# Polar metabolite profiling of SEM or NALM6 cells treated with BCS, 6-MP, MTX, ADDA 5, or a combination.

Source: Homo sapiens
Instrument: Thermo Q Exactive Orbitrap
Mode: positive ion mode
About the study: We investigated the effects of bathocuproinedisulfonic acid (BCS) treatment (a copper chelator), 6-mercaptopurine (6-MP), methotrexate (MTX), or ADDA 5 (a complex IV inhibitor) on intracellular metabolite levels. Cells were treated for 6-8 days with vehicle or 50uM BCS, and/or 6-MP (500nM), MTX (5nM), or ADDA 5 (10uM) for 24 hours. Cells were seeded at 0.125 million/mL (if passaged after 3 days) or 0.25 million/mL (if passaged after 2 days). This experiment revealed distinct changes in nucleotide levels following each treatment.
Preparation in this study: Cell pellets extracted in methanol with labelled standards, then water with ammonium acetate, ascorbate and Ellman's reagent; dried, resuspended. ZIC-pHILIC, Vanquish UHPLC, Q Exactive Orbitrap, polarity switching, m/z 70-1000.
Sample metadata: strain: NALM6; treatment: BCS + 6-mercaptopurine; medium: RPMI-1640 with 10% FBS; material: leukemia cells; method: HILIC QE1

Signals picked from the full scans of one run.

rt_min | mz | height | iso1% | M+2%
8.52 | 350.071 | 8.3e5 | - | -
8.52 | 388.134 | 2.3e5 | - | -
8.52 | 298.096 | 1.9e5 | - | -
8.52 | 146.980 | 1.7e5 | - | -
8.52 | 174.076 | 1.7e5 | - | -
8.52 | 186.095 | 1.5e5 | - | -
8.52 | 423.124 | 1.4e5 | - | -
8.52 | 151.086 | 1.4e5 | - | -
8.52 | 461.206 | 1.3e5 | - | -
8.52 | 407.129 | 1.3e5 | - | -
8.52 | 274.055 | 1.3e5 | - | -
8.52 | 145.060 | 1.2e5 | - | -
8.52 | 786.598 | 1.2e5 | - | -
8.52 | 154.061 | 1.2e5 | - | -
8.52 | 380.118 | 1.1e5 | - | -
8.52 | 347.108 | 1.1e5 | - | -
8.52 | 515.036 | 1.1e5 | - | -
8.52 | 209.055 | 1.0e5 | - | -
8.52 | 292.066 | 9.4e4 | - | -
8.52 | 410.374 | 9.1e4 | - | -
8.52 | 172.141 | 9.0e4 | - | -
8.55 | 74.096 | 9.6e5 | - | -
8.55 | 234.097 | 8.1e5 | - | -
8.55 | 139.055 | 7.6e5 | - | -
8.55 | 560.078 | 7.4e5 | 21 | -
8.55 | 433.091 | 6.8e5 | - | -
8.55 | 413.064 | 6.1e5 | - | -
8.55 | 322.096 | 6.0e5 | 23 | -
8.55 | 237.108 | 6.0e5 | - | -
8.55 | 463.118 | 5.5e5 | 27 | -
8.55 | 431.075 | 5.3e5 | - | -
8.55 | 134.044 | 4.4e5 | - | -
8.55 | 226.180 | 4.2e5 | - | -
8.55 | 96.044 | 4.2e5 | - | -
8.55 | 311.050 | 4.1e5 | - | -
8.55 | 530.054 | 3.8e5 | - | -
8.55 | 475.094 | 3.8e5 | 29 | -
8.55 | 155.045 | 3.3e5 | - | -
8.55 | 310.112 | 3.2e5 | - | -
8.55 | 437.092 | 3.1e5 | - | -
8.55 | 309.079 | 3.0e5 | - | -
8.55 | 543.025 | 2.9e5 | - | -
8.55 | 126.055 | 2.8e5 | - | -
8.55 | 244.190 | 2.3e5 | - | -
8.55 | 222.097 | 2.3e5 | - | -
8.55 | 416.083 | 2.2e5 | - | -
8.55 | 376.098 | 2.1e5 | - | -
8.55 | 421.108 | 2.0e5 | - | -
8.55 | 688.133 | 2.0e5 | - | -
8.55 | 449.103 | 1.9e5 | - | -
8.55 | 190.082 | 1.9e5 | - | -
8.55 | 205.191 | 1.8e5 | - | -
8.55 | 386.162 | 1.8e5 | - | -
8.55 | 500.066 | 1.7e5 | - | -
8.55 | 115.039 | 1.7e5 | - | -
8.55 | 491.089 | 1.7e5 | - | -
8.55 | 428.093 | 1.6e5 | - | -
8.55 | 304.102 | 1.5e5 | - | -
8.55 | 240.107 | 1.5e5 | - | -
8.55 | 102.091 | 1.4e5 | - | -
8.55 | 99.055 | 1.4e5 | - | -
8.55 | 159.076 | 1.3e5 | - | -
8.55 | 398.073 | 1.2e5 | - | -
8.55 | 202.180 | 1.2e5 | - | -
8.55 | 239.148 | 1.2e5 | - | -
8.55 | 150.127 | 1.1e5 | - | -
8.55 | 174.127 | 1.1e5 | - | -
8.55 | 323.079 | 1.1e5 | - | -
8.55 | 223.071 | 1.1e5 | - | -
8.55 | 379.134 | 9.3e4 | - | -
8.55 | 419.129 | 9.2e4 | - | -
8.55 | 120.102 | 9.0e4 | - | -
8.57 | 154.050 | 3.6e5 | - | -
8.57 | 981.142 | 3.1e5 | 34 | -
8.57 | 376.026 | 2.6e5 | - | -
8.57 | 272.999 | 1.5e5 | - | -
8.57 | 135.055 | 1.2e5 | - | -
8.57 | 290.240 | 1.1e5 | - | -
8.57 | 91.723 | 7.5e4 | - | -
8.60 | 308.090 | 7.4e5 | - | -
8.60 | 441.059 | 2.1e5 | - | -
8.60 | 311.094 | 1.4e5 | - | -
8.60 | 340.080 | 1.2e5 | - | -
8.60 | 430.037 | 1.1e5 | - | -
8.60 | 144.138 | 9.9e4 | - | -
8.63 | 81.045 | 6.1e5 | - | -
8.63 | 123.079 | 4.8e5 | - | -
8.63 | 250.998 | 2.4e5 | - | -
8.63 | 149.082 | 1.7e5 | - | -
8.63 | 178.108 | 1.7e5 | - | -
8.65 | 345.034 | 6.7e5 | - | -
8.65 | 124.096 | 2.7e5 | - | -
8.65 | 488.066 | 1.5e5 | - | -
8.68 | 261.071 | 5.3e5 | - | -
8.68 | 279.082 | 2.3e5 | - | -
8.68 | 199.079 | 9.2e4 | - | -
8.71 | 397.069 | 8.1e5 | - | -
8.71 | 379.059 | 2.6e5 | - | -
8.71 | 477.044 | 1.7e5 | - | -
8.71 | 176.961 | 1.5e5 | - | -
8.73 | 953.153 | 3.1e5 | 40 | -
8.73 | 461.064 | 1.8e5 | - | -
8.73 | 124.124 | 1.8e5 | - | -
8.73 | 477.116 | 1.6e5 | - | -
8.73 | 152.070 | 1.4e5 | - | -
8.73 | 117.102 | 1.4e5 | - | -
8.76 | 198.076 | 9.1e5 | - | -
8.76 | 479.076 | 8.5e5 | - | -
8.76 | 177.065 | 3.9e5 | - | -
8.76 | 454.119 | 2.5e5 | - | -
8.76 | 493.075 | 2.1e5 | - | -
8.76 | 336.140 | 1.8e5 | - | -
8.76 | 671.075 | 1.7e5 | - | -
8.76 | 315.080 | 1.7e5 | - | -
8.76 | 150.055 | 1.5e5 | - | -
8.76 | 387.103 | 1.5e5 | - | -
8.76 | 275.134 | 1.2e5 | - | -
8.76 | 216.984 | 1.2e5 | - | -
8.76 | 243.061 | 9.6e4 | - | -
8.76 | 301.066 | 8.7e4 | - | -
8.76 | 95.060 | 8.4e4 | - | -
8.76 | 257.096 | 8.2e4 | - | -
8.76 | 187.023 | 7.8e4 | - | -
8.76 | 118.065 | 7.6e4 | - | -
8.79 | 124.083 | 7.3e5 | - | -
8.79 | 178.050 | 3.9e5 | - | -
8.79 | 124.094 | 3.0e5 | - | -
8.79 | 124.123 | 2.7e5 | - | -
8.79 | 602.155 | 2.5e5 | - | -
8.79 | 152.034 | 1.7e5 | - | -
8.79 | 346.070 | 1.1e5 | - | -
8.79 | 312.092 | 1.1e5 | - | -
8.79 | 100.039 | 9.7e4 | - | -
8.79 | 152.081 | 8.3e4 | - | -
8.81 | 196.006 | 1.3e5 | - | -
8.81 | 169.060 | 1.1e5 | - | -
8.81 | 378.150 | 1.1e5 | - | -
8.81 | 360.101 | 1.0e5 | - | -
8.81 | 225.087 | 9.9e4 | - | -
8.81 | 182.044 | 9.4e4 | - | -
8.81 | 122.060 | 9.2e4 | - | -
8.81 | 135.101 | 7.6e4 | - | -
8.84 | 321.054 | 1.8e5 | - | -
8.84 | 302.087 | 1.4e5 | - | -
8.84 | 270.044 | 1.4e5 | - | -
8.84 | 378.102 | 8.4e4 | - | -
8.84 | 433.107 | 8.3e4 | - | -
8.84 | 356.167 | 8.1e4 | - | -
8.84 | 332.080 | 6.3e4 | - | -
8.87 | 111.091 | 7.0e5 | - | -
8.87 | 245.113 | 4.7e5 | - | -
8.87 | 113.107 | 3.7e5 | - | -
8.87 | 435.219 | 2.6e5 | - | -
8.87 | 721.506 | 2.3e5 | - | -
8.87 | 238.082 | 2.0e5 | - | -
8.87 | 328.109 | 1.7e5 | - | -
8.87 | 370.167 | 1.7e5 | - | -
8.87 | 176.082 | 1.6e5 | - | -
8.87 | 339.121 | 1.4e5 | - | -
8.87 | 220.071 | 1.3e5 | - | -
8.87 | 350.015 | 1.2e5 | - | -
8.87 | 167.100 | 1.2e5 | - | -
8.87 | 146.165 | 1.0e5 | - | -
8.87 | 407.129 | 9.1e4 | - | -
8.87 | 228.232 | 7.9e4 | - | -
8.89 | 205.082 | 3.7e5 | - | -
8.89 | 277.150 | 3.5e5 | - | -
8.89 | 518.256 | 3.4e5 | 43 | -
8.89 | 166.086 | 2.1e5 | - | -
8.89 | 72.044 | 1.8e5 | - | -
8.89 | 212.043 | 1.6e5 | - | -
8.89 | 218.113 | 1.6e5 | - | -
8.89 | 188.103 | 1.3e5 | - | -
8.89 | 378.169 | 1.1e5 | - | -
8.89 | 202.108 | 8.7e4 | - | -
8.89 | 234.148 | 8.1e4 | - | -
8.92 | 74.023 | 1.3e5 | - | -
8.95 | 181.097 | 7.8e4 | - | -
8.98 | 321.112 | 4.1e5 | - | -
8.98 | 166.129 | 2.7e5 | - | -
8.98 | 148.087 | 1.1e5 | - | -
8.98 | 252.107 | 1.1e5 | - | -
9.00 | 141.066 | 8.8e5 | - | -
9.00 | 303.082 | 7.9e5 | - | -
9.00 | 167.068 | 7.2e5 | - | -
9.00 | 128.034 | 6.9e5 | - | -
9.00 | 138.055 | 5.2e5 | - | -
9.00 | 248.124 | 5.0e5 | - | -
9.00 | 265.102 | 4.7e5 | - | -
9.00 | 215.102 | 3.4e5 | - | -
9.00 | 384.093 | 3.3e5 | - | -
9.00 | 773.151 | 3.2e5 | - | -
9.00 | 238.092 | 3.1e5 | - | -
9.00 | 260.052 | 2.9e5 | - | -
9.00 | 615.153 | 2.8e5 | - | -
9.00 | 391.134 | 2.7e5 | - | -
9.00 | 324.058 | 2.3e5 | - | -
9.00 | 403.118 | 2.2e5 | - | -
9.00 | 630.069 | 2.2e5 | - | -
9.00 | 228.050 | 2.0e5 | - | -
